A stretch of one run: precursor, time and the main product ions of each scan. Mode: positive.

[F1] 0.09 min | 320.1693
strong (>30%): 107.0453 160.9077 202.9055
medium (5-30%): 100.9939 111.8878 119.0763 140.9467 145.9236 149.9969 156.8931 161.9084 166.9360 169.9189 172.8604 182.9051 184.9348 188.9035 209.8732 232.8640
weak (<5%): 119.9993 144.1375 144.9358

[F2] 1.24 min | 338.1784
strong (>30%): 112.1118 214.8579 220.9172 232.8681
medium (5-30%): 120.9552 139.0022 145.1129 160.0964 175.9734 178.9040 190.8461 200.9325 202.8670 202.9091 216.8599 231.8512 232.9161 238.8856 248.9815 249.0216 274.8387 315.1790

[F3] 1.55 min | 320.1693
strong (>30%): 125.0525 132.9536 143.9207 152.8702 162.8840 176.8885 202.9074
medium (5-30%): 110.0647 123.0084 125.0853 125.9420 130.9270 137.0590 144.9214 149.0570 155.9337 156.8872 164.8950 169.1009 184.8881 242.8561 277.7790

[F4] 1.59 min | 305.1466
strong (>30%): 111.9594 114.9904 122.9360 124.0375 125.9828 126.9801 127.9938 128.9950 129.0996 132.0209 139.0824 143.0161 144.0197 155.0090 157.0264 159.0238 171.0347 184.0512
medium (5-30%): 105.9757 111.0891 140.9934 183.0426

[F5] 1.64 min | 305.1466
strong (>30%): 100.9675 114.9797 127.9851 128.9953 130.9977 140.9924 143.0084 145.0225 151.9916 154.0099 155.0073 181.0263 184.0437 185.0415
medium (5-30%): 115.0817 116.8713 117.0043 128.8711 146.0225 169.0381 183.0402 199.0587

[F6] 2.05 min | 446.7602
strong (>30%): 212.8510
medium (5-30%): 174.9003 214.8482
weak (<5%): 112.8905 176.8913 203.0475 212.9532 213.0357 215.8789 234.8284 250.7996 370.7122

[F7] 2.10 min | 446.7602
strong (>30%): 212.8493
medium (5-30%): 174.8960 214.8486
weak (<5%): 203.0558 213.0285 213.2727 214.2016 234.8349 236.8123 250.8085 364.0535

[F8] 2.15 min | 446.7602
strong (>30%): 212.8504
medium (5-30%): 174.8961 214.8520
weak (<5%): 176.8793 212.9507 234.8376 254.8569 292.8150

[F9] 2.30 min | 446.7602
strong (>30%): 212.8505 214.8497
medium (5-30%): 174.8947
weak (<5%): 176.8835 213.0315 213.1156 213.2318 214.0843 215.2551 216.0436 250.8105 254.8569 274.7992 384.2390 438.6991

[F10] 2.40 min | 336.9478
strong (>30%): 109.0279 134.8883 214.8618 251.0917
medium (5-30%): 115.1393 127.0347 127.0767 138.0050 144.1204 145.1225 151.8814 191.8078 202.9048 232.7366 242.9265 248.1038 248.1669 260.9066 307.7100 307.9217 331.2083

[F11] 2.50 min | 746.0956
strong (>30%): 150.0536 302.0405 320.0523
medium (5-30%): 108.0419 136.0609 137.0619 151.0528 176.9931 178.0852 204.0642 258.0461 276.0623 303.0451 312.0533 400.0146 514.6524
weak (<5%): 205.0685 304.0429 321.0504 330.0570 410.0260 428.0233

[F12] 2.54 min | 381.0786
strong (>30%): 129.1403 136.0638 232.8596 260.9076
medium (5-30%): 101.1336 112.1124 123.0479 130.0998 140.0079 160.0600 185.2176 202.9093 215.8527 220.9187 242.9225 256.9594 261.1008 312.9520 353.1680 377.4656
weak (<5%): 185.1012 289.8685

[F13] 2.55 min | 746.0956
strong (>30%): 136.0605 150.0532 302.0405 320.0491
medium (5-30%): 108.0439 176.9932 178.0841 204.0651 276.0596 303.0463 312.0525 400.0150
weak (<5%): 151.0517 214.8437 222.0787 258.0450 301.0608 321.0533 330.0575 410.0301 428.0347 594.0073

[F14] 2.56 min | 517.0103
strong (>30%): 174.8942
medium (5-30%): 112.0834 127.0355 138.0859 174.9548 176.8818 226.1007 250.8011 331.0634 360.8616 381.9167 457.6624
weak (<5%): 146.1288 149.9600 185.0776 213.0293 243.0800 249.1085 322.9983 347.3399 390.4433 418.7503

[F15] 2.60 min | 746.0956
strong (>30%): 150.0542 302.0408 320.0505
medium (5-30%): 108.0436 136.0597 176.9925 204.0616 276.0621 303.0429 321.0591 400.0182 594.0143
weak (<5%): 109.0513 124.0391 137.0611 151.0599 223.0744 258.0486 312.0426 330.0575 401.0169 410.0197

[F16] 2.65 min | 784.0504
strong (>30%): 222.0735 312.0484 330.0610 330.9372 339.9933 350.0051 368.0132 437.9729
medium (5-30%): 150.0541 160.0726 178.0852 232.9550 250.0851 303.0470 320.0478 340.9976 358.0139 369.0174 447.9901 570.6241 631.9742 670.0514

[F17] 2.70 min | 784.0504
strong (>30%): 174.0172 178.0826 204.0656 250.0880 302.0403 330.0598 330.9330 339.9962 350.0032 447.9851
medium (5-30%): 136.0565 150.0537 151.0550 160.0701 214.8516 219.0686 312.0364 312.9231 331.0586 368.0114 437.9726 465.9863

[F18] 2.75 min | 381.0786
strong (>30%): 112.1106 129.1435 136.0623 182.9158 200.9093 220.9189 226.0862
medium (5-30%): 112.9081 118.9185 122.0902 166.9031 197.0976 214.8495 232.8885 232.9686 235.1171 246.8611 267.3351 276.8813 286.7879 305.3548 305.8501

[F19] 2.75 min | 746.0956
strong (>30%): 136.0604 150.0534 302.0404 320.0519
medium (5-30%): 108.0437 151.0592 178.0847 204.0616 222.0701 276.0593 303.0427 312.0436 321.0494 400.0144 410.0250
weak (<5%): 137.0608 176.9946 258.0522 330.0516 490.0012 507.9964 514.0395

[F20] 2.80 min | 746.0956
strong (>30%): 136.0600 150.0546 302.0414
medium (5-30%): 108.0442 178.0839 204.0626 222.0726 276.0595 303.0447 320.0516 400.0169 410.0244
weak (<5%): 176.9956 258.0493 304.0472 312.0443 330.0620 382.0035 437.0843 594.0164 631.0990 729.0601

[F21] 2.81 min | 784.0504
strong (>30%): 160.0706 178.0881 312.0472 330.9341 339.9992 350.0000 350.9969 447.9761 465.9953
medium (5-30%): 151.0553 174.0168 222.0741 232.9661 250.0922 302.0426 312.9289 330.0593 331.9503 357.0164 368.0131 410.7169 437.9762

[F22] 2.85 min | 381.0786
strong (>30%): 112.1095 184.8864 202.9097 209.0450 220.9185
medium (5-30%): 120.9539 123.0521 127.0365 136.0598 142.0746 161.8889 162.0885 166.8519 168.9000 190.0833 190.8520 197.1104 209.0816 232.8627 233.8695 244.9584 304.7816

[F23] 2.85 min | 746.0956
strong (>30%): 136.0607 150.0536 302.0411 320.0530
medium (5-30%): 108.0438 137.0605 151.0609 178.0849 204.0639 222.0753 276.0584 303.0453 312.0474 321.0505 330.0583 400.0203 410.0247
weak (<5%): 109.0454 176.9948 221.0889 258.0493 557.9921

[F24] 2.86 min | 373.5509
strong (>30%): 108.0436 136.0607
medium (5-30%): 119.0339 125.0692 137.0640 204.0611 249.8670
weak (<5%): 109.0472 118.9204 120.0379 122.0597 130.0576 136.9301 148.0413 149.0781 151.0546 176.9917 213.8715 231.8643 240.0320 273.8237 302.0402

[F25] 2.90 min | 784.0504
strong (>30%): 178.0769 204.0561 214.0732 222.0708 251.0831 330.0554 330.9330 339.9922 350.0021 437.9680
medium (5-30%): 232.9605 250.0805 302.0449 312.0486 331.9407 332.9311 368.0162 369.9635 390.1003 447.9675 466.0180 732.3920

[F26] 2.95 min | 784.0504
strong (>30%): 178.0861 204.0590 222.0726 312.9301 330.0585 330.9337 339.9925 349.9992 447.9882
medium (5-30%): 175.0838 180.0535 221.0729 233.0773 250.1003 252.0255 320.0640 341.0127 341.9946 357.0137 410.8884 437.9663 555.0109

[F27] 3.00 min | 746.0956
strong (>30%): 136.0603 150.0531 302.0415 320.0520
medium (5-30%): 108.0444 178.0822 204.0657 276.0608 303.0443 312.0473 321.0514 330.0611 400.0199 410.0209
weak (<5%): 137.0604 151.0591 179.0877 222.0768 258.0454 319.0655 428.0343 507.9998

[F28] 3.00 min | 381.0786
strong (>30%): 108.0420 112.1102 129.1314 136.0658 177.1110 182.9090 202.9127 220.9215
medium (5-30%): 129.0952 148.1124 150.0507 174.0772 182.9486 186.9100 200.9161 214.8513 232.8677 238.8595 242.8807 243.9253 282.8600 318.8369

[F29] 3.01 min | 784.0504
strong (>30%): 136.0591 178.0811 221.0948 222.0770 312.0449 330.9397 339.9923 350.0017 368.0159 437.9804 447.9667
medium (5-30%): 108.0390 179.0816 214.9446 228.9117 330.0609 331.9335 341.9855 412.9035 436.0269 478.0149 496.0376

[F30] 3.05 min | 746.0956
strong (>30%): 136.0611 302.0410
medium (5-30%): 108.0423 150.0541 204.0601 258.0516 276.0640 303.0469 312.0493 320.0520 321.0576 400.0172 410.0240
weak (<5%): 119.0364 137.0648 151.0604 176.9925 178.0855 428.0297 508.0006 514.0464 595.0208

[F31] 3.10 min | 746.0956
strong (>30%): 136.0614 302.0410 320.0541
medium (5-30%): 108.0432 150.0547 178.0862 204.0666 276.0622 303.0439 312.0475
weak (<5%): 151.0570 176.9942 179.0814 180.0956 222.0774 258.0528 304.0447 321.0604 400.0211 410.0317 428.0273 594.0181

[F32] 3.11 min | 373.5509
strong (>30%): 108.0440 136.0606
medium (5-30%): 119.0343 122.0597 125.0671 136.9283 137.0644
weak (<5%): 117.0339 120.0374 121.0831 123.0519 139.0442 148.0690 150.0538 151.0601 178.0699 204.0633 216.8623 231.8593 282.8743 302.0415 320.0391

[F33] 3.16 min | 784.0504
strong (>30%): 129.0948 136.9370 137.0711 150.0510 160.0734 205.0621 222.0786 234.9018 312.0309 312.9279 330.0471 330.9365 332.9328 339.9934 341.9966 350.0026 396.0806 437.9724 447.9692 489.6900 519.1713 686.0392

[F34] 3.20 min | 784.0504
strong (>30%): 108.0457 150.0527 178.0807 222.0774 312.0446 330.0704 330.9379 339.9943 350.0014 372.7705 437.9751
medium (5-30%): 136.0645 160.0780 204.0713 223.0773 250.0927 302.0393 341.0054 341.9894 418.9603 479.9810 518.9680

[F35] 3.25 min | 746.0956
strong (>30%): 136.0609 150.0533 302.0423 320.0535
medium (5-30%): 108.0429 178.0870 204.0626 276.0652 303.0446 321.0580 400.0182 410.0310 594.0181
weak (<5%): 109.0478 151.0575 160.0795 176.9970 222.0737 302.1293 312.0508 330.0474 478.0224

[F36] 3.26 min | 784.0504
strong (>30%): 136.9849 179.0869 197.0996 205.0684 222.0776 250.0935 302.0447 312.0527 312.9276 330.0511 330.9329 339.9937 350.0033 363.9150 386.0000 437.9659 439.0983 527.9288 534.9468 631.9561 633.0005 669.0189

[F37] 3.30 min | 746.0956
strong (>30%): 136.0607 302.0410 320.0507
medium (5-30%): 108.0451 150.0546 176.9895 204.0660 222.0769 276.0581 303.0439 312.0489 321.0593 400.0167 410.0186
weak (<5%): 106.0247 151.0575 178.0843 221.0876 258.0515 411.0216 428.0288 437.0872

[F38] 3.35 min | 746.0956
strong (>30%): 136.0610 302.0406
medium (5-30%): 108.0440 150.0541 176.9919 178.0874 204.0614 303.0457 320.0499 321.0561 400.0182 410.0237
weak (<5%): 123.0642 158.0596 232.0754 276.0616 277.0666 278.0606 312.0459 428.0349 489.9915 576.0034

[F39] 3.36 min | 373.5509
strong (>30%): 136.0608
medium (5-30%): 108.0462 119.0400 137.0607
weak (<5%): 109.0509 120.0412 124.0582 125.0716 130.0640 134.0430 136.9270 148.0322 148.0722 149.0008 159.0570 203.0884 213.8272 216.8909 220.8910 248.8402 249.8678 320.0490

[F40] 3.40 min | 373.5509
strong (>30%): 108.0431 136.0617
medium (5-30%): 119.0356 136.9310 137.0622 176.0662
weak (<5%): 109.0479 117.0521 120.0396 120.0785 122.0598 123.0508 124.0544 150.0536 195.0798 198.8844 204.0621 222.9198 230.8699 282.8717 311.8224 320.0393

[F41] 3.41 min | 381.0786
strong (>30%): 136.0612
medium (5-30%): 108.0464 112.1068 120.0419 152.8892 164.9144 182.9557 190.8490 194.8608 195.8571 214.8607 220.9203 232.8751 232.9885 258.8324 282.8930 300.7899 300.8229 302.7811 304.0071 324.8435 351.1934

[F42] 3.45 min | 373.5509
strong (>30%): 108.0438 136.0609
medium (5-30%): 119.0329 125.0697 137.0641 204.0633 302.0330
weak (<5%): 120.0425 122.0604 123.0544 130.0643 134.0587 148.0371 158.0565 159.0695 178.0779 186.0668 214.8571 249.8700 269.7960 284.0370 285.0300

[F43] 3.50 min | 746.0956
strong (>30%): 150.0514 302.0405 320.0521
medium (5-30%): 108.0434 136.0609 137.0633 176.9927 204.0627 222.0764 276.0650 303.0456 304.0469 312.0469 400.0205 594.0112
weak (<5%): 151.0558 285.0963 301.0568 318.0338 321.0514 410.0222 577.0908

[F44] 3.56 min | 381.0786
strong (>30%): 136.0629 202.9071 220.9187 232.8656 282.8510
medium (5-30%): 104.0444 122.0587 123.0492 125.9672 136.9350 150.0474 158.0236 165.0691 182.9551 200.8842 215.0683 224.9237 236.8602 257.8799 258.9089 263.8167 282.8872

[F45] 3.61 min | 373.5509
strong (>30%): 108.0448 136.0604
medium (5-30%): 119.0336 137.0629 204.0645
weak (<5%): 118.0662 120.0458 123.0512 125.0675 130.0680 131.0671 148.0743 150.0554 159.0675 176.9935 194.0787 205.0846 222.0798 232.0771 256.8332 280.8902 293.8226

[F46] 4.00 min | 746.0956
strong (>30%): 136.0600 150.0550 302.0422 303.0439 320.0506
medium (5-30%): 108.0454 176.9899 178.0866 204.0658 222.0782 258.0515 276.0605 312.0475 321.0533 400.0159 507.9885
weak (<5%): 123.0519 151.0583 398.0254 410.0196 428.0327 594.0108

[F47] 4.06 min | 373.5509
strong (>30%): 108.0452 136.0616
medium (5-30%): 109.0469 119.0356 123.0525 136.9280 137.0616 138.0574 175.0798 280.8827
weak (<5%): 125.0684 130.0602 134.0624 148.0543 150.0515 151.0639 160.0630 198.8908 204.0681 218.9246 247.8734 321.0607

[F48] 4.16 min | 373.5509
strong (>30%): 108.0424 136.0608
medium (5-30%): 119.0326 137.0625 178.0653
weak (<5%): 109.0463 123.0529 131.0501 132.0777 136.9306 140.0795 148.0349 153.9001 176.9888 198.8785 202.0471 204.0607 216.8956 220.9112 222.0768 244.8459 249.8751

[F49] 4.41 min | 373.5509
strong (>30%): 108.0432 136.0620
medium (5-30%): 119.0339 122.0579 137.0627 204.0615
weak (<5%): 104.0545 125.0671 130.0870 134.0485 138.0732 148.0380 158.0501 159.0670 172.9125 176.9904 187.0533 212.0240 222.0730 231.8562 240.0204 320.0499

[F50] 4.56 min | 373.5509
strong (>30%): 108.0440 136.0615
medium (5-30%): 109.0462 119.0343 132.0490 137.0645 150.0528 302.0258
weak (<5%): 106.0635 122.0623 123.0484 125.0701 148.0549 158.9829 176.9895 192.8874 204.0636 213.8470 231.8564 240.0818 256.8242 274.8364

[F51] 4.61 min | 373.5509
strong (>30%): 108.0422 136.0608
medium (5-30%): 119.0326 137.0612 284.0305
weak (<5%): 109.0436 110.9735 123.0523 125.0667 130.0606 132.0773 148.0592 148.9985 177.0018 178.0783 187.0608 196.9002 204.0677 222.0701 250.0893 254.7990 320.0547

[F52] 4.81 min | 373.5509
strong (>30%): 108.0425 136.0606
medium (5-30%): 119.0378 122.0576 137.0617 150.0468 204.0637
weak (<5%): 104.0525 109.0454 109.0744 123.0478 130.0619 134.0568 136.9305 148.0370 157.0780 158.9851 176.0697 187.0871 232.8716 256.0316 302.0378

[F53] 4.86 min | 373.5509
strong (>30%): 108.0444 136.0612
medium (5-30%): 119.0336 204.0685 320.0490
weak (<5%): 109.0477 120.0353 122.0598 125.0689 136.9327 137.0632 139.0783 148.0593 158.0649 162.0654 216.8960 222.0730 231.8631 276.8243 291.8028 293.8131 302.0386

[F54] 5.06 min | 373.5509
strong (>30%): 136.0602
medium (5-30%): 108.0431 119.0377
weak (<5%): 106.0245 121.0437 124.0357 125.0686 137.0663 148.0546 150.0507 152.9764 158.0601 169.0631 186.0717 198.8744 204.0712 216.8968 240.8569 284.0176 293.8152 302.0346 312.0509

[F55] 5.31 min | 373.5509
strong (>30%): 108.0446 136.0620
medium (5-30%): 119.0359 137.0599 138.0536 162.0747 198.8839
weak (<5%): 109.0450 110.0546 117.0596 120.0428 125.0709 130.0638 136.9277 146.0647 150.9237 151.0561 176.9922 202.9077 205.0633 211.8618 232.8698

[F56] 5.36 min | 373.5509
strong (>30%): 108.0444 136.0611
medium (5-30%): 109.0465 119.0335 137.0652 302.0479
weak (<5%): 104.0514 106.0680 148.0326 149.0721 158.9824 159.0617 160.0421 164.0222 164.1145 174.0692 218.9269 256.8347 274.8348 280.8705 281.8733 321.0512

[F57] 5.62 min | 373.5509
strong (>30%): 108.0429 136.0613
medium (5-30%): 119.0365 122.0551 137.0635 148.0564 204.0602
weak (<5%): 109.0492 110.0584 120.0776 121.0116 124.0439 125.0646 126.0705 130.0648 133.0858 150.0435 151.0641 165.0205 216.8933 276.8639 320.0486

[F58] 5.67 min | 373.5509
strong (>30%): 108.0438 136.0614
medium (5-30%): 119.0330 125.0694 137.0635
weak (<5%): 100.9925 109.0454 130.0718 136.9265 138.0655 148.0545 160.0737 164.8627 168.0627 176.9958 186.0534 198.8841 222.0656 227.8495 231.8623 284.0254 302.0405

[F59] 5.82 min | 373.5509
strong (>30%): 108.0456 136.0612
medium (5-30%): 116.0469 119.0354 123.0514 125.0684 137.0624 198.8829 224.8656
weak (<5%): 103.0540 122.0583 130.0659 136.9344 150.0459 150.0740 152.0611 179.0674 193.8750 220.9224 223.0686 284.0315 320.0333

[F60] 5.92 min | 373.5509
strong (>30%): 108.0443 136.0608
medium (5-30%): 109.0466 119.0353 137.0623 150.0555 204.0677
weak (<5%): 110.0513 118.9185 123.0521 131.0664 136.9247 148.0749 162.0474 176.9873 186.0766 196.9088 198.8777 240.0812 262.8678 274.0533 282.8722

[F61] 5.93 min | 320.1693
strong (>30%): 118.0420 118.9249 132.8982 134.8830 159.8948 168.9066 184.8966 198.8793 202.9140 214.8556 220.9191 222.8442
medium (5-30%): 118.1084 148.9050 158.9408 159.8028 173.0481 182.9103 188.9901 200.9231 222.8898 230.8925

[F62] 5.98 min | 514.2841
strong (>30%): 117.0523 229.1578 277.8211
medium (5-30%): 123.8677 136.0622 137.1522 195.7694 216.1211 229.2803 300.9391 302.1621 329.8310 332.7530 342.7569 343.7672 360.8584 372.7536 409.8126 435.7443 456.3077 462.7747 491.9254

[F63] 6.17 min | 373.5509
strong (>30%): 108.0439 136.0616
medium (5-30%): 106.0608 109.0434 119.0385 136.9311 137.0660 139.0677 176.0680 204.0672 227.8614 270.8163 280.8789 313.0505
weak (<5%): 106.0275 125.0666 149.0504 180.8650 192.0654 222.0748 286.7902 320.0653

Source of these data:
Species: Homo sapiens
Mass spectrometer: 6530 QTOF
Time: 0 h
Dataset: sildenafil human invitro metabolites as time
